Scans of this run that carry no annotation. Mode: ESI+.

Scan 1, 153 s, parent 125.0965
dominant, above 50% of base peak: [125.099]
major, 20-50%: [107.087; 84.963]

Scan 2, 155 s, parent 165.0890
dominant, above 50% of base peak: [165.086]
minor, 5-20%: [145.020; 163.034; 119.029]

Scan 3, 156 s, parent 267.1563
dominant, above 50% of base peak: [231.131; 249.116; 233.111; 213.110]
major, 20-50%: [185.117; 125.018; 108.082; 221.102; 265.061; 231.046; 109.066; 251.124; 265.120; 255.101; 215.024; 221.067; 169.012; 204.063; 231.099; 176.105; 167.106; 209.155]

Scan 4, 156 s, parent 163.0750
dominant, above 50% of base peak: [163.079; 105.028]
minor, 5-20%: [131.051]

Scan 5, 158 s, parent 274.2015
dominant, above 50% of base peak: [274.204; 215.130]
minor, 5-20%: [257.138; 159.097; 216.129; 154.974; 241.146; 213.114; 258.108; 115.023; 189.097; 104.099; 237.127; 115.040; 151.068; 155.151; 235.084; 249.071; 251.088; 255.048; 237.091; 256.153]

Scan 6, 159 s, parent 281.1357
dominant, above 50% of base peak: [281.133]
major, 20-50%: [249.073]
minor, 5-20%: [213.043; 279.114; 247.248; 245.073; 264.036; 265.138; 279.067; 264.121; 86.095; 261.036; 199.160; 262.095; 177.158; 163.108; 191.179; 171.138; 205.087; 259.106; 279.219; 263.173]

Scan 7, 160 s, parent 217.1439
dominant, above 50% of base peak: [217.144]
minor, 5-20%: [105.038; 215.023; 201.112; 97.091; 98.099; 97.066; 125.104; 165.091; 199.102; 156.082; 159.051; 137.098; 183.103]
trace, below 5%: [211.088; 160.999; 105.016; 97.135; 197.034; 204.097; 197.009]

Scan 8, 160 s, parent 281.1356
dominant, above 50% of base peak: [281.139]
major, 20-50%: [265.141]
minor, 5-20%: [99.046; 207.051; 171.065; 223.054; 165.162; 167.135; 121.104; 217.151; 127.118; 161.100; 181.081; 119.082; 195.037; 177.115; 199.006; 179.180]
trace, below 5%: [139.085; 219.147; 256.980; 264.032]

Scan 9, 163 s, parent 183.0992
dominant, above 50% of base peak: [183.099]
minor, 5-20%: [93.073; 177.976; 167.097; 141.964; 159.969; 119.081; 99.984; 137.092]
trace, below 5%: [153.057]

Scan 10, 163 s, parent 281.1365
dominant, above 50% of base peak: [281.137]
minor, 5-20%: [279.112; 263.132; 265.249; 131.091; 157.119; 153.172; 165.094; 168.064; 121.101; 191.138; 175.135; 224.138; 137.091; 165.060; 169.114; 175.120; 235.086; 263.102; 265.075; 213.190; 263.161]

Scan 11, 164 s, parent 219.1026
dominant, above 50% of base peak: [175.072; 141.058; 170.063; 201.097; 201.063; 215.023; 129.066; 165.992; 132.087; 129.025; 189.084]
major, 20-50%: [217.020; 169.067; 185.125; 107.083; 174.064; 136.134]

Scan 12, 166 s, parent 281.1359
dominant, above 50% of base peak: [281.137]
minor, 5-20%: [123.043; 165.088; 265.251]
trace, below 5%: [265.124; 99.043; 235.134; 163.153; 125.051; 167.106; 264.142; 163.063; 120.045; 279.104; 179.141; 161.072; 194.167; 205.088; 215.065; 95.037; 239.129; 155.113]

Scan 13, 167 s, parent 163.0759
dominant, above 50% of base peak: [163.073]
minor, 5-20%: [105.032; 91.032; 132.050]

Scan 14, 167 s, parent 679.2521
dominant, above 50% of base peak: [365.133]
major, 20-50%: [337.103; 366.140]
minor, 5-20%: [338.109; 367.141]
trace, below 5%: [337.156; 365.009; 169.089; 335.139; 379.155; 389.152; 144.079; 369.056; 340.118; 379.182; 336.965; 381.186; 183.091; 417.026; 251.036; 275.059; 369.223]

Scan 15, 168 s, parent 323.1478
dominant, above 50% of base peak: [323.146]
minor, 5-20%: [305.136; 321.144; 305.103; 181.051; 163.080; 164.117; 295.107]
trace, below 5%: [183.098; 216.960; 95.080; 261.115; 303.122; 307.078; 245.057; 97.061; 189.088; 247.120; 181.072; 197.006; 262.177; 173.156]

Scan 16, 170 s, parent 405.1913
dominant, above 50% of base peak: [167.070; 405.196]
major, 20-50%: [233.082; 387.177; 181.100; 193.074; 163.079; 179.069; 217.084; 387.113; 356.165; 209.065; 275.089]
minor, 5-20%: [167.040; 371.177; 351.175; 355.140; 173.089; 277.089; 315.055; 180.077; 199.067]

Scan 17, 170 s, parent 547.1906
dominant, above 50% of base peak: [337.106]
major, 20-50%: [338.113]
minor, 5-20%: [233.085; 177.112; 307.155; 133.088; 545.210; 323.147; 545.176; 265.134; 233.032; 365.123]
trace, below 5%: [109.073; 283.148; 284.141; 221.137; 337.017; 339.116; 340.120; 89.060; 327.214; 223.134]

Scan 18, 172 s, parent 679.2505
dominant, above 50% of base peak: [365.138]
major, 20-50%: [337.098; 366.141]
minor, 5-20%: [338.110; 181.051; 367.202; 367.127]
trace, below 5%: [337.010; 363.150; 367.162; 363.165; 381.176; 365.193; 335.122; 365.038; 301.126; 249.120; 92.061; 177.062; 354.207; 517.174; 323.154]

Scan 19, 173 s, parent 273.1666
dominant, above 50% of base peak: [273.171]
minor, 5-20%: [240.136; 191.037; 253.128; 107.003; 269.076; 239.122; 107.040; 184.090; 195.102; 255.117; 263.081; 153.094; 257.110; 256.164; 208.131]
trace, below 5%: [246.089; 261.108]

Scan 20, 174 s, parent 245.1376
dominant, above 50% of base peak: [245.134]
minor, 5-20%: [171.100; 93.070; 227.083; 189.114; 209.105; 228.096; 157.051; 229.131; 211.140; 227.133; 238.031; 101.057]
trace, below 5%: [229.013; 209.148]

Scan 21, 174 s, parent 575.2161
dominant, above 50% of base peak: [365.146; 337.103; 366.132]
major, 20-50%: [267.153; 338.088; 112.044; 307.122; 267.046; 107.079; 249.174; 185.116; 261.110; 125.098; 365.098; 343.097; 249.070; 177.119; 263.084; 265.101; 317.099; 199.029; 227.066]

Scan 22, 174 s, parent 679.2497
dominant, above 50% of base peak: [365.138; 337.104]
major, 20-50%: [366.140; 337.069; 338.107]
minor, 5-20%: [199.062; 181.048; 185.112; 367.128; 351.183; 366.087; 360.087; 343.061; 399.076; 317.113; 341.156; 313.107; 268.161]
trace, below 5%: [125.058; 266.154; 660.263; 365.039]

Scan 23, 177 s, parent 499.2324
dominant, above 50% of base peak: [337.101]
major, 20-50%: [267.159; 181.051; 338.105; 337.062]
minor, 5-20%: [497.248; 182.054; 343.108; 497.131; 185.099; 337.013; 268.156; 255.053; 313.095; 97.064; 185.065; 149.053; 309.127; 335.134; 189.042; 257.104; 207.076]

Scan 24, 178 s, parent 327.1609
dominant, above 50% of base peak: [327.164; 163.080]
major, 20-50%: [325.203; 295.139; 133.066; 137.053; 189.094; 171.087]
minor, 5-20%: [320.085; 135.085; 207.056; 213.144; 295.105; 294.118; 287.114; 139.118; 184.010; 153.059; 131.048; 96.044; 215.066; 221.161]

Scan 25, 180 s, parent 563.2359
dominant, above 50% of base peak: [337.102]
major, 20-50%: [321.132; 561.129; 227.123; 319.114; 267.154; 301.103; 175.122; 351.180; 251.122; 323.152; 365.138; 251.092; 115.044; 338.116; 272.098; 169.091; 349.209; 185.125; 301.066; 319.086; 245.128]

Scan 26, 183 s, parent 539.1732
dominant, above 50% of base peak: [539.170; 337.099]
major, 20-50%: [307.153; 338.114; 365.131; 337.131; 366.134; 233.072; 223.095; 477.135; 537.320; 241.043; 208.109; 211.097; 223.123; 265.132; 223.141; 281.147; 267.160; 418.784; 169.031; 260.077]

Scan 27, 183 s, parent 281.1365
dominant, above 50% of base peak: [262.113; 246.136; 99.045; 125.062; 139.119; 247.132; 263.170; 263.234; 109.074; 263.132; 245.156]
major, 20-50%: [93.070; 181.040; 265.151; 183.106; 239.088; 109.106; 265.046; 123.079; 207.101; 177.166; 265.179]

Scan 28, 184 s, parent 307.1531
dominant, above 50% of base peak: [307.152]
minor, 5-20%: [305.131; 263.077; 305.062]
trace, below 5%: [245.067; 289.143; 290.174; 266.055; 101.013; 183.036; 211.079; 249.088; 239.134; 186.046; 291.159; 277.005; 166.036; 289.267; 165.028; 198.059; 235.117; 175.116]

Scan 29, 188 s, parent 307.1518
dominant, above 50% of base peak: [307.152]
trace, below 5%: [289.158; 305.127; 288.194; 224.973; 266.144; 249.114; 285.033; 301.128; 179.048; 298.099; 163.118; 179.077; 189.109; 268.081; 171.008; 305.065; 119.130; 218.744; 205.094; 272.090; 288.162]

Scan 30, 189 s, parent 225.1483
dominant, above 50% of base peak: [207.134]
major, 20-50%: [209.106; 207.092; 189.124; 115.079; 106.058; 99.039; 149.100; 129.074; 161.139; 123.149; 95.089; 209.137]
minor, 5-20%: [209.162; 147.115; 209.072; 165.087; 165.111; 212.983; 181.122; 121.103; 201.032]

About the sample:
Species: Homo sapiens
Instrument: maXis
Study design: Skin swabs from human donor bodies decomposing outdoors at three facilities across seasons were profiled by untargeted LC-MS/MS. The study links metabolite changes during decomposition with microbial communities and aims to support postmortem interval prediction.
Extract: 80% methanol
Treatment: decomposition of donor body outdoors
Method: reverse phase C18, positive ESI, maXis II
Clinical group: deceased
Material: skin swab
Data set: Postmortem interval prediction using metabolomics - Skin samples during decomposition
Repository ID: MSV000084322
